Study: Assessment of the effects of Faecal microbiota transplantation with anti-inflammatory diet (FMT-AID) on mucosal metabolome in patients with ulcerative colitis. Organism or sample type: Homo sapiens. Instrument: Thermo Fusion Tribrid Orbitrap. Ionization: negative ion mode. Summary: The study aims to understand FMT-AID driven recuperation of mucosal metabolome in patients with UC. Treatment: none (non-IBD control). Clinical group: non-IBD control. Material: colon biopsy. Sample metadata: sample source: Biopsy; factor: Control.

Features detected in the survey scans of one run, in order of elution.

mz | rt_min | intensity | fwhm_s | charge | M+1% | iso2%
418.9795 | 3.45 | 1.1e4 | 41 | - | - | -
187.8888 | 3.45 | 8.6e3 | 98 | - | - | -
433.8717 | 3.45 | 8.5e3 | 67 | - | - | -
262.9119 | 3.45 | 8.1e3 | 60 | - | - | -
139.0399 | 3.45 | 7.9e3 | 99 | - | - | -
199.0976 | 3.45 | 7.4e3 | 46 | - | - | -
419.9879 | 3.45 | 7.0e3 | 27 | - | - | -
160.0695 | 3.45 | 6.7e3 | 46 | - | - | -
385.8678 | 3.45 | 6.7e3 | 12 | - | - | -
162.9397 | 3.45 | 6.0e3 | 16 | - | - | -
79.9572 | 3.45 | 5.9e3 | 35 | - | - | -
218.9635 | 3.45 | 5.8e3 | 44 | - | - | -
123.0086 | 3.48 | 3.6e4 | 414 | - | - | -
404.0150 | 3.48 | 1.5e4 | 44 | - | - | -
391.9005 | 3.48 | 1.2e4 | 176 | - | - | -
322.8869 | 3.48 | 9.9e3 | 110 | - | - | -
356.8308 | 3.48 | 8.7e3 | 73 | - | - | -
336.8908 | 3.48 | 7.5e3 | 11 | - | - | -
259.9339 | 3.48 | 7.0e3 | 25 | - | - | -
137.9911 | 3.48 | 6.7e3 | 28 | - | - | -
300.9023 | 3.48 | 6.0e3 | 11 | - | - | -
180.8996 | 3.48 | 5.5e3 | 25 | - | - | -
241.8827 | 3.51 | 3.3e4 | 106 | - | - | -
383.1146 | 3.51 | 2.0e4 | 9 | - | - | -
579.0275 | 3.51 | 1.4e4 | 325 | - | - | -
352.1140 | 3.51 | 7.9e3 | 30 | - | - | -
316.8874 | 3.51 | 7.8e3 | 41 | - | - | -
252.9036 | 3.51 | 7.7e3 | 35 | - | - | -
142.9531 | 3.51 | 7.0e3 | 30 | - | - | -
132.8677 | 3.51 | 6.4e3 | 27 | - | - | -
257.9137 | 3.54 | 2.8e4 | 110 | - | - | -
236.9296 | 3.54 | 2.3e4 | 284 | - | - | -
101.9407 | 3.54 | 1.3e4 | 204 | - | - | -
236.9266 | 3.54 | 1.2e4 | 302 | - | - | -
254.9171 | 3.54 | 1.1e4 | 96 | - | - | -
112.9878 | 3.54 | 9.0e3 | 14 | - | - | -
424.8182 | 3.54 | 7.9e3 | 23 | - | - | -
437.8486 | 3.54 | 7.6e3 | 64 | - | - | -
303.9137 | 3.57 | 4.2e4 | 114 | - | - | -
162.9337 | 3.57 | 1.4e4 | 55 | - | - | -
263.0442 | 3.57 | 8.4e3 | 11 | - | - | -
176.9521 | 3.57 | 7.5e3 | 55 | - | - | -
514.8936 | 3.57 | 6.5e3 | 23 | - | - | -
329.8385 | 3.57 | 5.9e3 | 25 | - | - | -
247.9237 | 3.57 | 5.1e3 | 14 | - | - | -
215.8686 | 3.57 | 5.1e3 | 14 | - | - | -
207.0147 | 3.59 | 3.8e4 | 114 | - | - | -
273.0730 | 3.59 | 3.3e4 | 12 | - | - | -
146.9232 | 3.59 | 2.8e4 | 16 | - | - | -
227.0674 | 3.59 | 1.2e4 | 11 | - | - | -
304.0343 | 3.59 | 1.1e4 | 16 | - | - | -
112.0038 | 3.59 | 8.0e3 | 50 | - | - | -
421.8837 | 3.59 | 7.9e3 | 67 | - | - | -
486.0844 | 3.59 | 6.0e3 | 14 | - | - | -
112.9876 | 3.59 | 5.9e3 | 11 | - | - | -
429.1266 | 3.62 | 4.1e4 | 12 | - | - | -
91.0015 | 3.62 | 3.5e4 | 9 | - | - | -
360.9709 | 3.62 | 2.8e4 | 110 | - | - | -
237.0882 | 3.62 | 1.6e4 | 39 | - | - | -
141.0556 | 3.62 | 1.1e4 | 444 | - | - | -
215.0520 | 3.62 | 8.3e3 | 41 | - | - | -
125.0355 | 3.62 | 7.2e3 | 69 | - | - | -
325.9012 | 3.62 | 7.0e3 | 71 | - | - | -
337.8885 | 3.62 | 5.3e3 | 23 | - | - | -
363.0350 | 3.65 | 3.6e4 | 37 | - | - | -
378.9186 | 3.65 | 2.7e4 | 41 | - | - | -
305.0182 | 3.65 | 1.2e4 | 146 | - | - | -
187.1088 | 3.65 | 1.1e4 | 34 | - | - | -
359.8713 | 3.65 | 9.2e3 | 99 | - | - | -
303.0836 | 3.65 | 7.8e3 | 18 | - | - | -
168.0301 | 3.65 | 6.8e3 | 23 | - | - | -
148.9389 | 3.65 | 6.3e3 | 30 | - | - | -
209.9355 | 3.65 | 6.2e3 | 25 | - | - | -
449.0267 | 3.65 | 5.2e3 | 18 | - | - | -
248.9001 | 3.68 | 1.9e4 | 103 | - | - | -
391.0163 | 3.68 | 1.5e4 | 44 | - | - | -
446.9061 | 3.68 | 1.4e4 | 34 | - | - | -
403.8786 | 3.68 | 7.7e3 | 44 | - | - | -
226.9660 | 3.68 | 7.1e3 | 34 | - | - | -
283.9134 | 3.68 | 6.7e3 | 66 | - | - | -
376.0864 | 3.71 | 1.3e4 | 51 | - | - | -
369.8611 | 3.71 | 9.0e3 | 99 | - | - | -
164.8954 | 3.71 | 8.9e3 | 135 | - | - | -
204.9567 | 3.71 | 6.5e3 | 11 | - | - | -
238.9318 | 3.71 | 5.9e3 | 16 | - | - | -
114.9339 | 3.74 | 6.5e4 | 476 | - | - | -
260.0236 | 3.74 | 3.7e4 | 39 | - | - | -
233.9309 | 3.74 | 3.5e4 | 304 | - | - | -
384.0329 | 3.74 | 2.4e4 | 46 | - | - | -
251.0787 | 3.74 | 2.2e4 | 7 | - | - | -
160.0614 | 3.74 | 1.3e4 | 14 | - | - | -
116.9309 | 3.74 | 9.9e3 | 27 | - | - | -
384.9355 | 3.74 | 8.3e3 | 30 | - | - | -
224.9993 | 3.74 | 7.9e3 | 35 | - | - | -
196.9411 | 3.74 | 7.2e3 | 78 | - | - | -
150.9804 | 3.74 | 5.8e3 | 30 | - | - | -
97.9593 | 3.74 | 5.6e3 | 35 | - | - | -
329.0853 | 3.77 | 6.6e4 | 18 | 1 | 12 | -
134.0471 | 3.77 | 4.9e4 | 32 | - | - | -
146.9232 | 3.77 | 2.7e4 | 16 | - | - | -
